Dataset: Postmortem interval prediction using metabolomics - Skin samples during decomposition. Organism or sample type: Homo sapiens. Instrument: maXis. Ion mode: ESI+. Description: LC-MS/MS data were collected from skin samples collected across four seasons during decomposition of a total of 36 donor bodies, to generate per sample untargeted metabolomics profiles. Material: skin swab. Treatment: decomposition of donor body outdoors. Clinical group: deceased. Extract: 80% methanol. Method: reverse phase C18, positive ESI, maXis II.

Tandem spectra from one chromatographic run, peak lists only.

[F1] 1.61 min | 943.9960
           m/z    intensidade
=============================
       173.092             82
       181.074             90
       233.087             74
       250.920             76
       261.108             77
       345.127             49
       366.107             77
       367.842             20
       471.042             64
       544.174             71
       560.070             66
       577.890             56
       632.139             79
       789.986             51
       798.910             59
       833.918             36
       838.602             54
       902.044             66
       904.680             33
       940.963             85
       943.987            999

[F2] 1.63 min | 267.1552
           m/z    intensidade
=============================
       105.037            431
       109.067            121
       151.073             55
       167.036             99
       179.041             92
       220.150             80
       221.059             34
       227.097            286
       227.203             55
       245.109             85
       251.175             92
       258.967             27
       267.157            999

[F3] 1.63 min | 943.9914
           m/z    intensidade
=============================
       318.842             51
       369.195             91
       421.040             58
       424.486             98
       425.830             86
       545.945             58
       554.019             58
       609.328             65
       703.029             46
       805.355             60
       811.370             61
       902.005             35
       944.004            999

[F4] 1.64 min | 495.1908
           m/z    intensidade
=============================
       233.078             70
       261.096             30
       267.106             32
       268.044             34
       283.032             29
       285.006             43
       296.131             44
       337.042            127
       337.102            999
       337.872             27
       338.111            188
       365.145             31
       475.112             33

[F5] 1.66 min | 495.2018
           m/z    intensidade
=============================
       183.107             30
       196.996             94
       218.082             52
       247.076             30
       261.091             32
       263.125             33
       263.913             44
       265.981             24
       305.023             98
       337.057            103
       337.106            999
       338.088             73
       339.118             55
       347.035             44
       349.711             51
       492.322            116

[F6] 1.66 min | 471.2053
           m/z    intensidade
=============================
       163.082             91
       164.879             28
       212.064             58
       220.075             83
       225.101             64
       229.055             54
       233.077            422
       234.083            117
       235.829             34
       255.105             44
       260.196             35
       261.013             95
       261.054            150
       261.114            999
       262.010             74
       262.117            113
       267.115             26
       298.223             50
       303.255             46
       330.037             63
       337.071             35
       337.115             67
       338.104             48
       339.070             68
       386.030             62
       445.167             59
       451.133             34

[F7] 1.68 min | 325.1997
           m/z    intensidade
=============================
        98.952            937
       143.111            812
       183.067            624
       206.847            624
       214.184            640
       223.198            655
       255.066            390
       266.971            999
       268.055            796
       272.066            827
       283.248            390
       285.056            655
       285.275            421
       286.273            905
       303.112            687
       313.078            671
       313.096            578
       323.025            593
       323.209            484

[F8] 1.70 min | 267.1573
           m/z    intensidade
=============================
       173.987            143
       209.082            106
       217.034            175
       223.213            218
       231.109            132
       244.984            126
       245.054            132
       247.242            152
       265.141            129
       267.154            999

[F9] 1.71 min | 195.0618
           m/z    intensidade
=============================
       105.022            102
       105.038            137
       166.132            110
       178.950             45
       195.059            999

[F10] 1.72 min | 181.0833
           m/z    intensidade
=============================
       113.967             97
       123.044            167
       137.060             62
       138.048            240
       159.946            173
       159.971            440
       160.936             76
       181.080            999

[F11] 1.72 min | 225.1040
           m/z    intensidade
=============================
       158.056            577
       165.057            999
       167.117            591
       206.059            690

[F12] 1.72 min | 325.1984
           m/z    intensidade
=============================
       101.984            315
       136.040            170
       143.104            267
       149.059            166
       179.000            154
       185.154            255
       195.045            182
       227.172            230
       241.141            150
       247.237            210
       265.249            154
       275.130            295
       277.073            324
       277.099            315
       278.099            356
       279.878             61
       285.069            198
       295.112            101
       301.049            206
       319.029            117
       323.214            174
       325.201            999

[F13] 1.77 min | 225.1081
           m/z    intensidade
=============================
       111.112            596
       163.079            999
       167.104            656

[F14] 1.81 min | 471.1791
           m/z    intensidade
=============================
       207.058             87
       219.023            132
       233.077            673
       234.051            117
       234.078            142
       260.144            132
       261.057            306
       261.109            999
       262.115            192
       269.119             27
       271.836            115
       311.258             55
       316.032            167
       325.104            125
       337.087             62
       337.112             67
       354.153            117
       361.101            110
       413.241            127
       426.230            120
       429.015             82
       443.087            157
       443.164             87
       447.013             65
       464.725             52

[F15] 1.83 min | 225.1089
           m/z    intensidade
=============================
        95.050             66
       109.102            150
       123.074            119
       137.057            150
       151.105            119
       165.029            137
       166.090            155
       176.018             55
       206.080            121
       207.138            100
       207.175             97
       225.111            999

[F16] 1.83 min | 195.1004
           m/z    intensidade
=============================
       149.113            999
       191.076            481

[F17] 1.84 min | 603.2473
           m/z    intensidade
=============================
       162.991             63
       220.084             57
       233.084             60
       261.110            384
       267.032             34
       285.071             75
       287.103             53
       288.086             75
       291.181             65
       325.171             43
       329.194             80
       337.105            158
       349.190             57
       365.021             57
       365.050             79
       365.135            999
       366.082             49
       366.138            144
       367.150             92
       387.060             67
       390.015             63
       397.029             47
       401.113             34
       407.064             62
       430.306             57
       441.209             26
       461.067             43
       565.351             47
       601.043             51

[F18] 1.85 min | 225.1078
           m/z    intensidade
=============================
        97.031            151
       105.035            210
       159.029             90
       160.994            137
       161.062            118
       180.042             56
       207.035             98
       207.082            196
       213.968            190
       215.023             84
       225.107            999

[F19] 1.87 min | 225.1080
           m/z    intensidade
=============================
       105.028            776
       149.094            835
       160.992            823
       165.124            517
       167.051            647
       167.135            541
       173.140            999
       207.091            541
       207.141            470
       209.072            576
       209.112            600
       209.129            376
       209.149            729

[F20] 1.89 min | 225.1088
           m/z    intensidade
=============================
        99.033             50
       100.115             56
       113.095             52
       118.967             58
       121.102             16
       126.061             67
       127.108            102
       159.970             65
       168.078             80
       179.151             46
       183.085             52
       185.079             46
       191.148             61
       207.128             78
       209.154             91
       222.762             39
       223.114             45
       225.106            999

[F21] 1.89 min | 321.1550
           m/z    intensidade
=============================
       105.021            124
       112.993            100
       137.003            127
       149.061             93
       162.979            124
       181.084            211
       189.054            109
       189.081            133
       197.017            111
       245.046             84
       245.084             80
       251.077             84
       261.116            122
       267.108            118
       271.716             36
       273.140            120
       275.149             29
       281.086             80
       295.056             69
       302.003             82
       303.065            104
       303.131            346
       304.123             49
       319.194            124
       321.151            999

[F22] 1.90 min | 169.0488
           m/z    intensidade
=============================
        95.076            120
       101.023            175
       126.030            156
       169.046            999

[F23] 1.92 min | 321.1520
           m/z    intensidade
=============================
        89.025             28
       126.100             67
       145.082             58
       189.151             55
       230.159             92
       247.205             68
       267.067             52
       277.090             70
       281.007             47
       301.093             66
       303.026             64
       303.073             75
       303.140            439
       303.175            117
       304.109             50
       304.144             81
       304.186             39
       304.800             25
       306.805             55
       310.040             62
       319.221             47
       321.149            999

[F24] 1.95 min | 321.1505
           m/z    intensidade
=============================
       196.996            129
       214.971             57
       220.884             70
       243.039             63
       275.149             66
       284.154             57
       303.065             70
       303.144            637
       304.075             75
       321.151            999

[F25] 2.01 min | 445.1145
           m/z    intensidade
=============================
       132.102             45
       139.044             27
       187.095             31
       199.115             61
       232.965             26
       233.012             47
       233.076            999
       234.025             22
       234.051             51
       234.081             57
       261.085            124
       273.017             27
       291.085            158
       292.006             53
       295.228             31
       300.989             22
       306.120             31
       317.093             35
       389.183             38
       403.087             33
       431.219             43
       443.284             27

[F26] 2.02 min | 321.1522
           m/z    intensidade
=============================
       139.032             37
       158.071            156
       163.076             97
       225.018             97
       262.096             82
       303.139            575
       303.212            144
       304.152            159
       319.147            399
       321.152            999

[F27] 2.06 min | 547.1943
           m/z    intensidade
=============================
       233.077            147
       234.073             52
       336.992             32
       337.101            999
       338.109            193
       339.098             30
       339.119             30

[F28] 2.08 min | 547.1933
           m/z    intensidade
=============================
       233.070            107
       337.104            999
       338.109            118
       339.110             45

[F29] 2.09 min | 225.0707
           m/z    intensidade
=============================
        97.065             26
       109.093            154
       150.975            147
       163.114             88
       189.121             90
       192.069             73
       195.897             90
       225.071            999

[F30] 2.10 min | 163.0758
           m/z    intensidade
=============================
       105.034            362
       163.074            999

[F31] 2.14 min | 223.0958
           m/z    intensidade
=============================
       119.046            678
       164.065            380
       176.146            666
       182.978            713
       190.937            559
       205.095            678
       207.108            333
       207.139            999
       207.177            642

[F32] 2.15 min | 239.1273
           m/z    intensidade
=============================
        99.035            106
       105.037            328
       117.091            199
       125.098             63
       151.139             81
       163.027             88
       163.073            999
       164.081            156
       165.118             25
       179.066             85
       181.064             61
       181.098             31
       183.103             93
       193.079             46
       194.137             51
       211.025             85
       221.038             86
       223.132             75
       223.177             51
       235.002             45
       235.045            121

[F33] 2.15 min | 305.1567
           m/z    intensidade
=============================
       105.034            279
       137.064            999
       140.157            272
       147.083            430
       149.049            297
       215.020            442
       221.068            442
       231.002            339
       245.093            448
       262.133            248
       269.122            236
       273.110            599
       276.989             97
       284.058            351
       286.114            224
       289.293            206
       294.003            309
       301.104            254
       303.146            158

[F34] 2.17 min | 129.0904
           m/z    intensidade
=============================
        84.090            140
        88.954            163
        95.082            105
       111.039             87
       111.083            477
       129.089            999

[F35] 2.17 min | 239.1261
           m/z    intensidade
=============================
       104.988             67
       105.037            308
       112.991             84
       117.092            224
       126.059             98
       127.007             66
       163.072            999
       164.080            281
       169.050             57
       203.046             75
       217.036            115
       221.170            117
       235.001             95
       235.041             82

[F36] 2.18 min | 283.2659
           m/z    intensidade
=============================
        95.086            578
        97.101            588
       113.104            392
       121.072            343
       121.098            470
       123.102            568
       129.090            548
       133.090            539
       139.092            725
       139.140            421
       163.062            460
       167.059            666
       177.051            529
       177.097            578
       177.113            705
       185.089            333
       185.124            970
       195.101            685
       199.166            960
       205.182            411
       215.022            676
       224.181            793
       233.043            343
       241.219            451
       247.241            999
       249.115            382
       249.144            744
       255.093            343
       259.049            529
       264.128            451
       265.148            431
       265.192            372
       265.237            695
       265.262            480
       266.263            382
       267.143            656

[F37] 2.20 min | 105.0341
           m/z    intensidade
=============================
       105.035            999
       105.074            317

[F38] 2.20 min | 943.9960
           m/z    intensidade
=============================
       167.169             87
       179.121            120
       323.172            113
       343.107             91
       354.959            115
       358.031             83
       365.046             51
       365.079            107
       366.137             77
       387.026             79
       394.980             65
       405.133             79
       450.101            138
       461.137             89
       585.182             91
       629.064             41
       663.357            122
       699.953             59
       729.162             77
       759.040             77
       786.216             87
       797.643             57
       851.506             71
       895.483            103
       925.193             59
       941.469             71
       943.996            999

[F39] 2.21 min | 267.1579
           m/z    intensidade
=============================
       105.037            634
       107.087            500
       160.982            487
       162.097            256
       199.062            779
       204.058            585
       209.122            390
       213.190            670
       217.073            999
       239.108            901
       248.129            597
       248.251            414
       249.110            743
       249.142            779
       251.116            682
       253.012            219

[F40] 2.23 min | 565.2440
           m/z    intensidade
=============================
       149.067             90
       160.991             74
       197.082             76
       231.060             82
       249.126            104
       251.041             63
       251.124            999
       252.130            232
       261.076             80
       261.116            103
       265.099             92
       302.093             65
       324.100             69
       325.131             68
       325.175             66
       325.208             63
       337.109            196
       338.107            118
       339.058             71
       339.118            107
       345.137             66
       365.066            155
       365.131            758
       366.087            109
       366.142            282
       367.114            110
       383.063             84
       387.144             96
       417.133             60
       421.167             65
       445.830             82
       471.235             62
       517.272            147
       519.120             69
       557.058             96
       562.159            122
